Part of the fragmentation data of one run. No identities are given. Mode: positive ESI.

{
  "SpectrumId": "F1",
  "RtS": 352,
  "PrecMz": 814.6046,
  "m_z": [184.0731, 756.5506, 814.6032],
  "RelativeIntensity": [151, 999, 147]
}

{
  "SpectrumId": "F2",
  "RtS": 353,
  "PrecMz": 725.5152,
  "m_z": [542.4896, 666.4798],
  "RelativeIntensity": [672, 999]
}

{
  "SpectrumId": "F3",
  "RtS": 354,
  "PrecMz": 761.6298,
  "m_z": [184.0734, 703.5715, 761.6243],
  "RelativeIntensity": [308, 999, 122]
}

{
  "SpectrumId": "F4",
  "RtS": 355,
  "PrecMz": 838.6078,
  "m_z": [184.0733, 780.5497, 838.6037],
  "RelativeIntensity": [133, 999, 135]
}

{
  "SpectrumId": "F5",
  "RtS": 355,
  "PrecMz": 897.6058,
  "m_z": [184.0729, 703.5716, 897.5986],
  "RelativeIntensity": [201, 999, 166]
}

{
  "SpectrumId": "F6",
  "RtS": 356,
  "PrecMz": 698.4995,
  "m_z": [119.0871, 135.0807, 249.2578, 267.2693, 413.3277, 529.3890, 547.3985, 561.3716, 681.4735, 698.4944],
  "RelativeIntensity": [224, 25, 24, 272, 559, 354, 643, 38, 999, 584]
}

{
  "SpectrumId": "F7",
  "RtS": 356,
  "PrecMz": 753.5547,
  "m_z": [184.0726, 524.3115, 542.4819, 543.5011, 619.4662, 620.4861, 666.4780, 667.4933, 703.5732, 704.5789, 725.5565, 726.5556, 743.4642, 744.4582],
  "RelativeIntensity": [999, 94, 206, 106, 265, 151, 215, 238, 519, 353, 726, 752, 140, 102]
}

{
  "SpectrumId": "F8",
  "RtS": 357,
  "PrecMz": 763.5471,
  "m_z": [184.0744, 185.0766, 186.0806, 703.5763, 704.5751, 705.5793, 725.5414, 763.5507],
  "RelativeIntensity": [214, 59, 26, 30, 157, 999, 24, 52]
}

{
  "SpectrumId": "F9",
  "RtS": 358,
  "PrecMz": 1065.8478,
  "m_z": [184.0752, 542.4790, 666.4761, 703.5721, 704.5467, 725.5508, 726.5403, 1065.8353],
  "RelativeIntensity": [140, 25, 192, 999, 33, 813, 22, 259]
}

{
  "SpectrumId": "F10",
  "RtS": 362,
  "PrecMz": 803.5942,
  "m_z": [184.0734, 185.0780, 619.4661, 620.4689, 744.4586, 744.5497, 745.5532, 782.5709, 783.5707],
  "RelativeIntensity": [275, 28, 26, 118, 96, 76, 999, 281, 224]
}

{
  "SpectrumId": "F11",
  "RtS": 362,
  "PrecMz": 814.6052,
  "m_z": [184.0734, 756.5518, 814.6034],
  "RelativeIntensity": [143, 999, 187]
}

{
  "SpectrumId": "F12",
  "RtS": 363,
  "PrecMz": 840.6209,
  "m_z": [184.0737, 782.5668, 840.6196],
  "RelativeIntensity": [121, 999, 154]
}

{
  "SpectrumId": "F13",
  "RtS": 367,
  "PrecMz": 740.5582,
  "m_z": [184.0735, 599.5013, 681.4993, 729.5917, 740.5542],
  "RelativeIntensity": [216, 270, 7, 7, 999]
}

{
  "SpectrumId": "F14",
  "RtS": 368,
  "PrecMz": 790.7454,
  "m_z": [184.0735, 369.3512, 404.3886, 607.4662, 649.5253, 731.4550, 732.5518, 751.5660, 782.5650],
  "RelativeIntensity": [378, 685, 215, 31, 68, 24, 999, 27, 32]
}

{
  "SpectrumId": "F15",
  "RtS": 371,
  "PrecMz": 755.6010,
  "m_z": [146.9809, 184.0727, 550.4886, 571.4592, 572.4743, 614.4745, 695.4538, 696.4613, 737.5952, 755.6001],
  "RelativeIntensity": [13, 293, 22, 10, 60, 6, 10, 114, 9, 999]
}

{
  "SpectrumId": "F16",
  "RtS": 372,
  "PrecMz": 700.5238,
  "m_z": [119.0860, 120.0892, 264.2688, 502.4999, 520.5064, 538.5187, 549.4099, 682.4756, 682.5609, 683.4780],
  "RelativeIntensity": [146, 70, 160, 55, 199, 25, 36, 26, 368, 999]
}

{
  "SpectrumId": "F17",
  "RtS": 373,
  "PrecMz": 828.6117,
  "m_z": [146.9821, 184.0732, 623.4996, 645.4834, 769.4753, 770.5647, 825.8857],
  "RelativeIntensity": [30, 36, 106, 845, 999, 129, 31]
}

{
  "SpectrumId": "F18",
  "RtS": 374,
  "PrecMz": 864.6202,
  "m_z": [184.0739, 806.5657, 864.6198],
  "RelativeIntensity": [110, 999, 112]
}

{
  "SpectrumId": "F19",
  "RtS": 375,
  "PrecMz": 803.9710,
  "m_z": [184.0735, 185.0770, 621.4835, 745.4841, 745.5541, 782.5682, 783.5712, 784.5739],
  "RelativeIntensity": [568, 56, 51, 34, 31, 951, 999, 216]
}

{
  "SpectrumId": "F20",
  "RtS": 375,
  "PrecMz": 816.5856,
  "m_z": [184.0738, 185.0765, 758.5677, 782.5704, 783.5676, 804.5578, 806.5659, 807.5693, 808.5746, 809.5822, 816.5907],
  "RelativeIntensity": [400, 20, 999, 67, 53, 26, 221, 426, 381, 176, 843]
}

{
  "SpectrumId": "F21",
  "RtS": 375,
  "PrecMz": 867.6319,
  "m_z": [184.0735, 185.0768, 808.5757, 809.5786, 867.6309],
  "RelativeIntensity": [92, 23, 115, 999, 203]
}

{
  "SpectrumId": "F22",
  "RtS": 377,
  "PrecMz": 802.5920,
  "m_z": [184.0726, 478.3273, 526.3283, 527.3325, 744.5604, 782.5647, 802.5892],
  "RelativeIntensity": [252, 13, 10, 7, 8, 349, 999]
}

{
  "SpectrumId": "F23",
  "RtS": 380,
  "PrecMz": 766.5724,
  "m_z": [184.0734, 625.5071, 758.5664, 766.5701],
  "RelativeIntensity": [370, 87, 879, 999]
}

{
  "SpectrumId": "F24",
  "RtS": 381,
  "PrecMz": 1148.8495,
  "m_z": [184.0729, 597.4786, 721.4611, 721.4872, 722.4752, 758.5641, 759.5706, 780.5458, 781.5505, 782.5639, 1148.8336],
  "RelativeIntensity": [98, 32, 31, 46, 30, 999, 311, 819, 395, 222, 266]
}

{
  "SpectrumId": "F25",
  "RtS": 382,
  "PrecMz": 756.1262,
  "m_z": [125.0009, 184.0732, 185.0752, 735.5668],
  "RelativeIntensity": [23, 999, 78, 23]
}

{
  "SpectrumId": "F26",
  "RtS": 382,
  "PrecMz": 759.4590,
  "m_z": [86.0978, 125.0001, 184.0729, 184.8500, 184.9624, 185.0754, 496.3380, 497.3415, 503.3300, 576.5031, 757.1336],
  "RelativeIntensity": [45, 105, 999, 38, 64, 359, 35, 47, 21, 30, 198]
}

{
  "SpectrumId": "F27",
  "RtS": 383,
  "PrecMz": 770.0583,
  "m_z": [184.0730, 575.5020, 579.5328, 580.5362, 581.5392, 597.4847, 598.4869, 721.4771, 722.4773, 752.5538, 758.5657, 759.5665, 760.5668, 770.0578],
  "RelativeIntensity": [273, 25, 142, 999, 311, 99, 61, 110, 84, 51, 660, 582, 43, 84]
}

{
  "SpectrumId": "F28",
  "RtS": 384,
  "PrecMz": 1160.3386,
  "m_z": [184.0739, 597.4880, 598.4905, 721.4722, 745.4977, 758.5677, 759.5635, 759.5893, 768.5917, 780.5468, 781.5510, 782.5612, 804.5488, 1160.3323],
  "RelativeIntensity": [83, 27, 24, 97, 26, 625, 66, 24, 23, 999, 196, 364, 374, 513]
}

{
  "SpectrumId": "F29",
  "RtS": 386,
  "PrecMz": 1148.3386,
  "m_z": [184.0733, 597.4848, 721.4800, 758.5673, 759.5751, 780.5486, 781.5480, 1148.3400],
  "RelativeIntensity": [64, 48, 92, 694, 60, 999, 56, 245]
}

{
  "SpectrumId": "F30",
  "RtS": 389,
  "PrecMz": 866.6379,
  "m_z": [184.0731, 808.5822, 866.6329],
  "RelativeIntensity": [112, 999, 167]
}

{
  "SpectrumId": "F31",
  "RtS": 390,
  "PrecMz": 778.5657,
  "m_z": [184.0746, 479.3277, 502.3261, 503.3307, 576.5150, 579.5323, 637.5146, 637.5378, 720.5415, 720.5694, 758.5671, 759.5707, 776.0299, 778.5662],
  "RelativeIntensity": [177, 14, 20, 20, 8, 105, 79, 21, 9, 9, 126, 15, 9, 999]
}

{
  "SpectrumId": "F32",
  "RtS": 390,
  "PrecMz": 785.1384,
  "m_z": [86.0981, 125.0005, 184.0735, 185.0766, 782.0585, 783.0644],
  "RelativeIntensity": [26, 56, 999, 117, 29, 27]
}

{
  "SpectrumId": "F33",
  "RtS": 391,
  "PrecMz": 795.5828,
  "m_z": [184.0739, 579.5339, 623.5003, 654.5587, 747.4983, 778.5583, 780.5492, 783.5802, 784.5867, 785.5958, 786.5880, 787.5999, 790.5562, 795.5835],
  "RelativeIntensity": [203, 999, 87, 56, 83, 149, 36, 32, 619, 76, 59, 34, 38, 772]
}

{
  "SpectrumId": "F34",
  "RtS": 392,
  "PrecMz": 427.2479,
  "m_z": [135.0275, 164.9872, 165.0895, 179.0017, 180.9836, 192.9816, 194.9962, 196.9712, 247.0624, 261.0784, 263.0578, 265.0724, 329.1480, 427.2511],
  "RelativeIntensity": [10, 106, 21, 201, 40, 13, 56, 9, 113, 16, 42, 22, 18, 999]
}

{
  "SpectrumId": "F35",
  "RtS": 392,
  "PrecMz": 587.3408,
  "m_z": [164.9876, 178.9993, 247.0640, 307.0653, 329.1496, 389.1454, 427.2510, 471.2176, 569.3279],
  "RelativeIntensity": [25, 41, 70, 40, 100, 41, 999, 108, 155]
}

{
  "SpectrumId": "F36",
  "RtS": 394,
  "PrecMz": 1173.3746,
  "m_z": [184.0738, 731.6030, 732.6071, 753.5846, 754.5815, 758.5672, 780.5503, 784.5804, 785.5898, 806.5593, 807.5742, 808.5892, 830.5778, 979.6091],
  "RelativeIntensity": [262, 887, 516, 775, 374, 662, 462, 999, 766, 495, 266, 333, 231, 267]
}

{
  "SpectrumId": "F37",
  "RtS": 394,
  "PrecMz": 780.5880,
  "m_z": [146.9806, 184.0737, 185.0760, 575.5040, 597.4854, 721.4757, 758.5679, 759.5717, 760.5651],
  "RelativeIntensity": [35, 824, 32, 68, 276, 343, 999, 917, 27]
}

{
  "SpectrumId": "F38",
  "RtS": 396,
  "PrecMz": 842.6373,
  "m_z": [184.0736, 784.5798, 842.6338],
  "RelativeIntensity": [120, 999, 128]
}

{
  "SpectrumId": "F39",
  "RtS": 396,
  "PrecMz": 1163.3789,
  "m_z": [184.0733, 731.5998, 732.6082, 758.5696, 766.5644, 767.5703, 782.5741, 783.5601, 784.5829, 785.5858, 806.5662, 808.5683, 810.5818, 1163.3629],
  "RelativeIntensity": [105, 74, 37, 512, 37, 37, 57, 31, 999, 145, 27, 50, 27, 65]
}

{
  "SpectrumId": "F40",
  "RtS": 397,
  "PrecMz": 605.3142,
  "m_z": [117.0109, 217.0148, 307.0669, 347.1756, 411.0639, 427.2512, 428.2527, 429.3729, 472.2054, 570.3325, 575.3004, 588.3691, 605.3150],
  "RelativeIntensity": [101, 18, 9, 40, 20, 93, 279, 42, 26, 108, 432, 16, 999]
}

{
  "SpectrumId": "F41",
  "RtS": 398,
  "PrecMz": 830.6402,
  "m_z": [184.0740, 647.5002, 771.4892, 772.5836],
  "RelativeIntensity": [136, 151, 191, 999]
}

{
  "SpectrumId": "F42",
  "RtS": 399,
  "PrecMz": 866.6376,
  "m_z": [184.0742, 808.5827, 866.6356],
  "RelativeIntensity": [104, 999, 156]
}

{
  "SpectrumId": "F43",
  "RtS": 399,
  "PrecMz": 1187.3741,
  "m_z": [184.0759, 758.5609, 759.5769, 766.5748, 772.5810, 773.5860, 780.5569, 784.5845, 785.5866, 806.5636, 807.5660, 808.5824, 809.5910, 831.5780],
  "RelativeIntensity": [123, 149, 82, 171, 303, 59, 52, 999, 218, 403, 151, 242, 74, 51]
}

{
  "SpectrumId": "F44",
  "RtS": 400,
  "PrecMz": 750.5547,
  "m_z": [184.0732, 280.2724, 337.2748, 364.2626, 365.2650, 366.2672, 385.2732, 386.2768, 387.2800, 510.2827, 607.5078, 608.5074, 609.5220, 732.5278],
  "RelativeIntensity": [531, 35, 22, 132, 156, 87, 243, 436, 331, 31, 44, 25, 999, 48]
}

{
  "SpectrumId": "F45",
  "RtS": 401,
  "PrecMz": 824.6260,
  "m_z": [184.0730, 766.5724, 824.6162],
  "RelativeIntensity": [156, 999, 325]
}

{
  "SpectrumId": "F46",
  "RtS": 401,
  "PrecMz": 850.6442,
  "m_z": [184.0728, 792.5870, 850.6352],
  "RelativeIntensity": [116, 999, 193]
}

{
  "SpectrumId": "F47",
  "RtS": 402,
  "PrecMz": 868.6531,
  "m_z": [184.0731, 809.5880, 810.5971, 868.6467],
  "RelativeIntensity": [106, 20, 999, 183]
}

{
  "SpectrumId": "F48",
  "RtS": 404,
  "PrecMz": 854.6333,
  "m_z": [184.0727, 796.5845, 854.6328],
  "RelativeIntensity": [106, 999, 231]
}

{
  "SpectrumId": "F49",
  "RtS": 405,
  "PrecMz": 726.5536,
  "m_z": [203.1814, 267.2838, 279.2688, 361.2740, 362.2778, 363.2790, 364.2610, 365.2642, 366.2679, 485.2870, 486.2830, 584.5099, 585.5197, 708.5267],
  "RelativeIntensity": [52, 57, 54, 536, 999, 693, 435, 504, 279, 99, 64, 82, 744, 95]
}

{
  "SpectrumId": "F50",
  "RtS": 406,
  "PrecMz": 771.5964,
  "m_z": [184.0733, 185.0762, 186.0775, 187.0779, 599.5017, 723.4965, 760.5817, 761.5876, 762.5880, 768.5819, 771.5990],
  "RelativeIntensity": [171, 58, 35, 5, 21, 25, 181, 20, 11, 10, 999]
}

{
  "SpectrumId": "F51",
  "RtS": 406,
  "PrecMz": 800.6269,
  "m_z": [184.0735, 185.0764, 742.5737, 760.5797],
  "RelativeIntensity": [273, 24, 999, 25]
}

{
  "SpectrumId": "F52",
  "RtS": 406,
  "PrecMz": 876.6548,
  "m_z": [184.0732, 760.5988, 761.5874, 818.6038, 876.6661],
  "RelativeIntensity": [110, 21, 40, 999, 161]
}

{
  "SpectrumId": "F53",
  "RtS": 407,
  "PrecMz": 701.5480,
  "m_z": [184.0736, 266.2841, 267.2877, 279.2678, 280.2704, 337.2737, 338.2771, 364.2611, 365.2636, 460.2817, 461.2856, 559.5083, 560.5093, 683.5198],
  "RelativeIntensity": [22, 40, 33, 43, 39, 896, 999, 422, 403, 49, 76, 39, 437, 60]
}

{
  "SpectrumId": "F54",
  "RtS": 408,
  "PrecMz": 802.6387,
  "m_z": [184.0733, 744.5880, 802.6332],
  "RelativeIntensity": [177, 999, 182]
}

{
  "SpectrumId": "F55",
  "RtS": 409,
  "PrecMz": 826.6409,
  "m_z": [184.0731, 768.5883, 826.6392],
  "RelativeIntensity": [140, 999, 166]
}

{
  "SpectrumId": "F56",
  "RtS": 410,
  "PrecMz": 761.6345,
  "m_z": [86.0976, 125.0000, 184.0730, 184.9618, 185.0758, 496.3387, 497.3404, 578.5197, 759.1394],
  "RelativeIntensity": [37, 87, 999, 25, 438, 27, 38, 25, 166]
}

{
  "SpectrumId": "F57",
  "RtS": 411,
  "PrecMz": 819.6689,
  "m_z": [184.0729, 185.0761, 760.5828, 761.5845],
  "RelativeIntensity": [165, 26, 84, 999]
}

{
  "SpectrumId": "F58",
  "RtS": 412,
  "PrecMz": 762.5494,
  "m_z": [124.9999, 184.0735, 185.0766, 186.0780, 385.2748, 760.1303],
  "RelativeIntensity": [35, 999, 425, 179, 34, 75]
}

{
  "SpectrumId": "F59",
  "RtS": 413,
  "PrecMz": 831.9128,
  "m_z": [184.0736, 185.0770, 648.5724, 649.5165, 772.5598, 772.6050, 773.5959, 810.5982, 811.6031, 812.6088],
  "RelativeIntensity": [542, 56, 27, 64, 34, 34, 409, 975, 999, 97]
}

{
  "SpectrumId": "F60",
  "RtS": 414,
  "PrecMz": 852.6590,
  "m_z": [184.0734, 794.6038, 852.6547],
  "RelativeIntensity": [116, 999, 151]
}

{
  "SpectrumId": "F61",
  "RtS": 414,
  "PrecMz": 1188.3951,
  "m_z": [184.0742, 760.5800, 761.5944, 770.6042, 771.6126, 782.5565, 786.6005, 787.6055, 794.6022, 795.5972, 810.6006, 811.6068, 832.5928, 856.5800],
  "RelativeIntensity": [348, 999, 605, 562, 357, 447, 337, 313, 459, 270, 824, 250, 251, 248]
}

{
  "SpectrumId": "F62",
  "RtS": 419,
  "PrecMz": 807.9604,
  "m_z": [184.0730, 185.0756, 625.5158, 749.5042, 786.5982, 787.6019, 788.6046],
  "RelativeIntensity": [459, 47, 27, 34, 952, 999, 166]
}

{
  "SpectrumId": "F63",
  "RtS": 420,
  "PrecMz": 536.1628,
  "m_z": [147.0666, 149.0429, 221.0876, 223.0578, 265.0207, 281.0521, 299.0641, 326.9674, 341.0224, 399.0047, 415.0382, 503.1106, 519.1406, 536.1675],
  "RelativeIntensity": [122, 40, 56, 20, 50, 783, 93, 151, 143, 47, 217, 296, 250, 999]
}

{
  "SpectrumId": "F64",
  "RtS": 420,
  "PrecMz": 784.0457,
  "m_z": [124.9988, 184.0737, 185.0753, 760.5849, 762.5818, 763.6135],
  "RelativeIntensity": [23, 999, 61, 32, 34, 23]
}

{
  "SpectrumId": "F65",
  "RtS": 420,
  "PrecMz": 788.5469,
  "m_z": [86.0980, 125.0008, 184.0737, 185.0769, 186.0784, 786.0740],
  "RelativeIntensity": [24, 53, 999, 514, 237, 121]
}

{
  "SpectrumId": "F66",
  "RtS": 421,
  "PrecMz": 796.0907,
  "m_z": [184.0741, 185.0765, 786.5977, 787.6017, 788.6054],
  "RelativeIntensity": [351, 39, 663, 999, 453]
}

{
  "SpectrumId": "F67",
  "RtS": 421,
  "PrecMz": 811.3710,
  "m_z": [125.0005, 184.0738, 185.0768, 808.9949],
  "RelativeIntensity": [42, 999, 240, 77]
}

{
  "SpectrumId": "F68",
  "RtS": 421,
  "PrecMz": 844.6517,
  "m_z": [184.0740, 786.5968, 844.6498],
  "RelativeIntensity": [123, 999, 133]
}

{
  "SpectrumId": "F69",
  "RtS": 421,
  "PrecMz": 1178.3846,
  "m_z": [184.0738, 760.5839, 761.6003, 782.5757, 783.5686, 784.5916, 786.5970, 787.5840, 787.6105, 808.5781, 809.5772, 810.5974, 811.6013, 1178.3792],
  "RelativeIntensity": [177, 276, 72, 100, 92, 85, 999, 50, 200, 155, 75, 389, 55, 168]
}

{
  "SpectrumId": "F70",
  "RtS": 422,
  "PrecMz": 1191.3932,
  "m_z": [184.0740, 749.5143, 786.5968, 787.5967, 788.6024, 808.5793, 809.5818, 810.5939, 811.5966, 1191.3824],
  "RelativeIntensity": [76, 25, 999, 255, 52, 244, 220, 518, 43, 149]
}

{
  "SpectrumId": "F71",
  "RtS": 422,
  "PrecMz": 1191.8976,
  "m_z": [184.0739, 786.5982, 787.6010, 788.6062, 808.5822, 809.5828, 810.5963, 811.5987, 812.6115, 1191.8850],
  "RelativeIntensity": [97, 999, 567, 60, 113, 138, 537, 292, 27, 99]
}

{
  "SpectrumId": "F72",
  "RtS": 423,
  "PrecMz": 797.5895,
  "m_z": [184.0733, 185.0763, 603.5316, 625.5149, 749.5067, 786.5978, 787.6016, 788.6045, 789.6118, 790.6096],
  "RelativeIntensity": [805, 88, 28, 111, 145, 999, 98, 54, 52, 22]
}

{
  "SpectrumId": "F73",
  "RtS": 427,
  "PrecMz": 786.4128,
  "m_z": [86.0985, 125.0006, 184.0737, 184.9634, 502.3277, 506.3589, 524.3705, 603.5311, 784.0731],
  "RelativeIntensity": [35, 84, 999, 48, 28, 23, 72, 28, 200]
}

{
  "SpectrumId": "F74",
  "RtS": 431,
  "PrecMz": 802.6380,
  "m_z": [184.0732, 744.5867, 802.6301],
  "RelativeIntensity": [224, 999, 799]
}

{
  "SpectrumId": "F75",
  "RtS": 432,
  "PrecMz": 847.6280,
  "m_z": [184.0735, 185.0772, 186.0771, 788.6066, 789.6076, 835.6042],
  "RelativeIntensity": [478, 47, 24, 126, 999, 24]
}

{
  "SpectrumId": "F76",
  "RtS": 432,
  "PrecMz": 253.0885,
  "m_z": [59.0632, 88.9375, 114.9532, 116.9682, 134.9793, 152.9903, 195.0368, 253.0925],
  "RelativeIntensity": [351, 41, 25, 586, 45, 24, 999, 110]
}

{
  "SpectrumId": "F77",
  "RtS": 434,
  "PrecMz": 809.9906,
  "m_z": [184.0728, 185.0772, 604.5426, 616.1753, 625.5150, 626.5184, 750.5093, 750.5774, 786.6081, 787.6025, 788.5980, 789.6173, 791.6345, 807.6064],
  "RelativeIntensity": [999, 26, 51, 70, 37, 120, 196, 23, 48, 66, 39, 21, 26, 26]
}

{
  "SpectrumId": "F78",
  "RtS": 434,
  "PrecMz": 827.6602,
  "m_z": [184.0730, 185.0748, 768.4893, 768.6006, 769.5926, 808.6157, 809.6516, 812.6094, 812.6621, 813.6324, 820.6180, 824.9872, 825.6166, 827.6542],
  "RelativeIntensity": [186, 10, 10, 10, 149, 10, 10, 32, 8, 12, 29, 8, 9, 999]
}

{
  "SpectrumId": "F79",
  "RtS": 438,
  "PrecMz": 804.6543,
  "m_z": [184.0731, 746.6038, 804.6515],
  "RelativeIntensity": [156, 999, 181]
}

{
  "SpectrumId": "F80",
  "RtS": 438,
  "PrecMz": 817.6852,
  "m_z": [184.0734, 758.5153, 759.5553, 759.6334, 817.6805],
  "RelativeIntensity": [235, 34, 51, 999, 230]
}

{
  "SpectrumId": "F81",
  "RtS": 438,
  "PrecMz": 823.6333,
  "m_z": [184.0730, 185.0768, 186.0788, 764.5316, 764.6046, 765.6063, 812.6065, 823.6373],
  "RelativeIntensity": [159, 26, 7, 12, 35, 201, 6, 999]
}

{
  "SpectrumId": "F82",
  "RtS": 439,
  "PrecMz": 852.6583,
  "m_z": [184.0733, 794.6043, 852.6557],
  "RelativeIntensity": [116, 999, 187]
}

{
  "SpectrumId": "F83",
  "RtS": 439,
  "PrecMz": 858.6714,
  "m_z": [184.0733, 799.5297, 800.6152, 858.6668],
  "RelativeIntensity": [103, 33, 999, 170]
}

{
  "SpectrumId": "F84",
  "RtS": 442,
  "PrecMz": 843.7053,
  "m_z": [184.0733, 785.5795, 785.6488, 843.6965],
  "RelativeIntensity": [201, 20, 999, 185]
}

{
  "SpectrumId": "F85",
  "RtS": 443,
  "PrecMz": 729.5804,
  "m_z": [294.3181, 307.2984, 308.3033, 337.2751, 338.2783, 339.2916, 340.2946, 392.2931, 393.2971, 460.2833, 461.2852, 587.5449, 588.5424, 711.5537],
  "RelativeIntensity": [45, 61, 50, 999, 992, 41, 41, 496, 480, 58, 73, 42, 574, 57]
}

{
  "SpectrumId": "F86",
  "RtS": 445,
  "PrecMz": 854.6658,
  "m_z": [184.0743, 796.6190, 854.6705],
  "RelativeIntensity": [120, 999, 137]
}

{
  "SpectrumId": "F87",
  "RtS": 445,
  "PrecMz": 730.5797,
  "m_z": [184.0745, 307.2910, 308.3036, 337.2742, 338.2772, 339.2809, 392.2897, 393.2951, 394.2978, 461.2825, 587.5391, 588.5486, 589.5483, 712.5507],
  "RelativeIntensity": [41, 33, 46, 306, 601, 353, 175, 264, 170, 32, 31, 37, 999, 52]
}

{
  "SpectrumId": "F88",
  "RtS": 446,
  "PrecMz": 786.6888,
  "m_z": [86.0987, 125.0011, 184.0740, 185.0769, 768.6397, 784.1083],
  "RelativeIntensity": [23, 47, 999, 249, 89, 81]
}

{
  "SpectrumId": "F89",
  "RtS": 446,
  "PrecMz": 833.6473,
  "m_z": [184.0753, 650.5808, 774.5694, 775.6188, 788.6132, 833.6455],
  "RelativeIntensity": [16, 143, 243, 31, 17, 999]
}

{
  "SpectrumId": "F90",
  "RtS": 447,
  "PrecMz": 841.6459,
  "m_z": [184.0742, 185.0775, 186.0784, 626.5792, 650.5571, 650.5939, 774.5656, 781.6170, 783.5732, 806.6501, 841.6357],
  "RelativeIntensity": [130, 33, 18, 5, 5, 5, 6, 6, 160, 13, 999]
}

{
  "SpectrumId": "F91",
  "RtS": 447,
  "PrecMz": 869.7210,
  "m_z": [184.0747, 811.5809, 811.6639, 869.7139],
  "RelativeIntensity": [181, 20, 999, 143]
}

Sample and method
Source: Homo sapiens
Method: positive mode QTOF
Clinical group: healthy control
Material: fasted plasma
Study: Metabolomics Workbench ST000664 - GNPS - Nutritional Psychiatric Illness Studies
